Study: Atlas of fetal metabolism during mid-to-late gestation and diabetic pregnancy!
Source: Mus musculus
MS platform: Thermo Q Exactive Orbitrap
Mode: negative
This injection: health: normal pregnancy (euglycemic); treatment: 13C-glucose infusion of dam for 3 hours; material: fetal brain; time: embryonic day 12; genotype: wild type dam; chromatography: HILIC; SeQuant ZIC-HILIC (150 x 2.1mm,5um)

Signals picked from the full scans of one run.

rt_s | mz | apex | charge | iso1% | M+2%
357 | 336.8969 | 5.7e4 | - | - | -
357 | 117.0644 | 5.3e4 | - | - | -
357 | 218.0210 | 4.8e4 | - | - | -
357 | 229.0468 | 3.9e4 | - | - | -
357 | 411.0879 | 3.9e4 | - | - | -
357 | 432.0069 | 3.8e4 | - | - | -
357 | 180.0925 | 3.4e4 | - | - | -
357 | 308.0115 | 3.0e4 | - | - | -
357 | 276.0533 | 2.9e4 | - | - | -
357 | 339.0921 | 2.7e4 | - | - | -
357 | 406.9003 | 2.5e4 | - | - | -
357 | 401.1542 | 2.3e4 | - | - | -
357 | 602.2391 | 2.1e4 | - | - | -
357 | 166.0163 | 2.1e4 | - | - | -
357 | 427.0844 | 2.1e4 | - | - | -
357 | 358.1060 | 2.0e4 | - | - | -
357 | 461.9747 | 1.9e4 | - | - | -
357 | 115.0514 | 1.9e4 | - | - | -
357 | 195.0496 | 1.6e4 | - | - | -
357 | 251.0394 | 1.4e4 | - | - | -
360 | 348.0854 | 1.3e5 | 1 | 17 | -
360 | 211.0379 | 9.8e4 | - | - | -
360 | 132.0286 | 9.6e4 | - | - | -
360 | 114.0868 | 5.4e4 | - | - | -
360 | 361.1388 | 5.0e4 | - | - | -
360 | 162.0390 | 4.6e4 | - | - | -
360 | 167.0114 | 4.3e4 | - | - | -
360 | 350.0921 | 4.1e4 | - | - | -
360 | 163.0384 | 3.4e4 | - | - | -
360 | 386.9707 | 3.0e4 | - | - | -
360 | 369.0975 | 2.9e4 | - | - | -
360 | 333.0108 | 2.7e4 | - | - | -
360 | 114.0230 | 2.6e4 | - | - | -
360 | 93.0161 | 2.5e4 | - | - | -
360 | 332.1337 | 2.3e4 | - | - | -
360 | 223.0711 | 2.2e4 | - | - | -
360 | 336.0586 | 2.1e4 | - | - | -
360 | 130.0130 | 2.0e4 | - | - | -
360 | 216.0861 | 2.0e4 | - | - | -
360 | 155.0194 | 1.7e4 | - | - | -
360 | 112.0387 | 1.6e4 | - | - | -
360 | 181.0618 | 1.5e4 | - | - | -
360 | 154.0129 | 1.4e4 | - | - | -
363 | 137.0349 | 1.0e5 | - | - | -
363 | 338.0021 | 7.2e4 | - | - | -
363 | 137.9850 | 6.0e4 | - | - | -
363 | 544.2252 | 3.7e4 | - | - | -
363 | 252.0647 | 3.2e4 | - | - | -
363 | 282.0831 | 3.2e4 | - | - | -
363 | 159.0759 | 3.1e4 | - | - | -
363 | 193.0339 | 2.8e4 | - | - | -
363 | 273.0273 | 2.5e4 | - | - | -
363 | 180.0575 | 2.4e4 | - | - | -
363 | 206.0290 | 1.7e4 | - | - | -
363 | 232.0925 | 1.6e4 | - | - | -
366 | 363.1522 | 8.8e4 | - | - | -
366 | 135.0446 | 8.5e4 | - | - | -
366 | 175.0710 | 3.4e4 | - | - | -
366 | 362.9851 | 3.0e4 | - | - | -
366 | 160.0597 | 3.0e4 | - | - | -
366 | 552.2570 | 2.9e4 | - | - | -
366 | 175.0233 | 2.7e4 | - | - | -
366 | 159.0395 | 2.7e4 | - | - | -
366 | 155.9922 | 2.4e4 | - | - | -
366 | 205.0701 | 2.2e4 | - | - | -
366 | 325.1423 | 2.2e4 | - | - | -
366 | 182.9458 | 1.7e4 | - | - | -
366 | 114.9346 | 1.2e4 | - | - | -
369 | 245.1130 | 1.2e5 | - | - | -
369 | 224.0550 | 5.2e4 | - | - | -
369 | 220.0811 | 4.2e4 | - | - | -
369 | 339.1905 | 3.9e4 | - | - | -
369 | 163.0450 | 3.4e4 | - | - | -
369 | 347.0567 | 3.3e4 | - | - | -
369 | 290.0600 | 3.0e4 | - | - | -
369 | 141.0653 | 2.6e4 | - | - | -
369 | 203.0912 | 1.7e4 | - | - | -
369 | 238.0490 | 1.5e4 | - | - | -
369 | 237.0603 | 1.3e4 | - | - | -
372 | 181.0273 | 2.1e5 | 1 | 5 | -
372 | 182.9557 | 8.4e4 | - | - | -
372 | 502.2745 | 4.3e4 | - | - | -
372 | 163.0004 | 4.3e4 | - | - | -
372 | 163.0162 | 4.0e4 | - | - | -
372 | 120.0650 | 3.8e4 | - | - | -
372 | 163.0177 | 3.5e4 | - | - | -
372 | 163.0300 | 3.0e4 | - | - | -
372 | 291.0642 | 2.4e4 | - | - | -
372 | 180.5463 | 2.4e4 | - | - | -
372 | 201.1229 | 2.1e4 | - | - | -
372 | 88.0024 | 2.0e4 | - | - | -
372 | 94.9758 | 1.6e4 | - | - | -
372 | 226.9526 | 1.6e4 | - | - | -
372 | 106.9421 | 1.3e4 | - | - | -
372 | 200.9791 | 1.1e4 | - | - | -
375 | 295.0827 | 2.2e5 | 1 | 10 | -
375 | 135.0223 | 1.9e5 | - | - | -
375 | 262.1285 | 1.7e5 | - | - | -
375 | 73.0279 | 1.6e5 | - | - | -
375 | 141.0152 | 1.5e5 | - | - | -
375 | 383.1123 | 1.1e5 | 1 | 32 | -
375 | 327.1579 | 1.0e5 | - | - | -
375 | 185.0051 | 1.0e5 | - | - | -
375 | 203.1023 | 1.0e5 | - | - | -
375 | 160.0961 | 9.8e4 | - | - | -
375 | 383.2017 | 8.5e4 | - | - | -
375 | 225.0365 | 7.5e4 | - | - | -
375 | 356.1182 | 6.1e4 | - | - | -
375 | 544.3059 | 5.4e4 | - | - | -
375 | 83.0122 | 5.3e4 | - | - | -
375 | 294.0865 | 4.7e4 | - | - | -
375 | 204.0863 | 4.6e4 | - | - | -
375 | 163.0475 | 3.8e4 | - | - | -
375 | 381.2223 | 3.0e4 | - | - | -
375 | 224.9977 | 3.0e4 | - | - | -
375 | 163.0784 | 3.0e4 | - | - | -
375 | 264.0886 | 3.0e4 | - | - | -
375 | 162.9676 | 2.6e4 | - | - | -
375 | 290.0675 | 2.5e4 | - | - | -
375 | 324.1286 | 2.5e4 | - | - | -
375 | 195.0735 | 2.4e4 | - | - | -
375 | 542.3267 | 2.3e4 | - | - | -
375 | 365.1911 | 2.0e4 | - | - | -
375 | 304.1002 | 1.9e4 | - | - | -
375 | 230.9849 | 1.8e4 | - | - | -
375 | 334.1968 | 1.8e4 | - | - | -
375 | 250.1434 | 1.3e4 | - | - | -
375 | 322.1128 | 1.3e4 | - | - | -
375 | 94.9541 | 1.3e4 | - | - | -
375 | 390.0959 | 1.2e4 | - | - | -
379 | 158.1170 | 1.5e5 | - | - | -
379 | 345.1020 | 1.2e5 | - | - | -
379 | 99.0435 | 1.0e5 | - | - | -
379 | 135.0479 | 9.8e4 | - | - | -
379 | 178.1070 | 6.0e4 | - | - | -
379 | 190.0130 | 5.2e4 | - | - | -
379 | 135.0366 | 4.7e4 | - | - | -
379 | 321.0422 | 4.5e4 | - | - | -
379 | 206.1017 | 4.0e4 | - | - | -
379 | 400.1075 | 3.6e4 | - | - | -
379 | 184.9514 | 3.0e4 | - | - | -
379 | 144.1014 | 2.2e4 | - | - | -
379 | 97.0254 | 1.9e4 | - | - | -
382 | 197.0205 | 1.8e5 | 1 | 7 | -
382 | 296.1336 | 1.7e5 | - | - | -
382 | 173.0803 | 1.6e5 | - | - | -
382 | 307.0464 | 1.5e5 | - | - | -
382 | 116.0336 | 1.5e5 | - | - | -
382 | 157.0101 | 1.1e5 | - | - | -
382 | 259.0423 | 6.6e4 | - | - | -
382 | 236.0762 | 5.0e4 | - | - | -
382 | 306.0501 | 4.5e4 | - | - | -
382 | 219.0107 | 4.0e4 | - | - | -
382 | 246.9603 | 2.4e4 | - | - | -
382 | 380.0987 | 2.4e4 | - | - | -
382 | 161.0245 | 2.2e4 | - | - | -
382 | 267.0239 | 2.0e4 | - | - | -
382 | 406.1464 | 2.0e4 | - | - | -
382 | 168.0165 | 1.9e4 | - | - | -
382 | 309.0450 | 1.5e4 | - | - | -
385 | 299.0605 | 1.3e5 | 1 | 13 | -
385 | 313.0218 | 8.3e4 | - | - | -
385 | 331.0516 | 6.8e4 | - | - | -
385 | 140.9176 | 6.4e4 | - | - | -
385 | 346.1161 | 6.3e4 | - | - | -
385 | 142.9156 | 6.3e4 | - | - | -
385 | 315.0916 | 6.0e4 | - | - | -
385 | 406.1268 | 3.1e4 | - | - | -
385 | 94.9913 | 2.9e4 | - | - | -
385 | 77.0129 | 1.6e4 | - | - | -
388 | 146.0805 | 2.0e5 | - | - | -
388 | 134.9857 | 1.8e5 | - | - | -
388 | 323.0774 | 5.8e4 | - | - | -
388 | 309.0619 | 5.5e4 | - | - | -
388 | 292.0666 | 4.0e4 | - | - | -
388 | 96.9559 | 3.0e4 | - | - | -
388 | 178.0705 | 2.7e4 | - | - | -
388 | 164.9534 | 2.0e4 | - | - | -
388 | 248.0787 | 1.2e4 | - | - | -
392 | 135.0693 | 2.2e5 | - | - | -
392 | 192.9869 | 1.8e5 | - | - | -
392 | 216.9525 | 1.7e5 | - | - | -
392 | 214.9545 | 1.7e5 | - | - | -
392 | 80.9152 | 1.5e5 | - | - | -
392 | 316.9792 | 1.5e5 | - | - | -
392 | 226.0376 | 1.1e5 | - | - | -
392 | 327.0552 | 1.1e5 | - | - | -
392 | 335.0408 | 9.8e4 | - | - | -
392 | 318.0000 | 9.6e4 | - | - | -
392 | 316.0021 | 9.5e4 | - | - | -
392 | 238.0058 | 7.9e4 | - | - | -
392 | 254.0321 | 6.9e4 | - | - | -
392 | 194.9839 | 6.8e4 | - | - | -
392 | 359.0463 | 5.9e4 | - | - | -
392 | 174.0391 | 5.7e4 | - | - | -
392 | 135.0493 | 5.3e4 | - | - | -
392 | 315.9830 | 4.1e4 | - | - | -
392 | 205.0361 | 3.9e4 | - | - | -
392 | 74.9603 | 3.7e4 | - | - | -
392 | 411.0803 | 3.2e4 | - | - | -
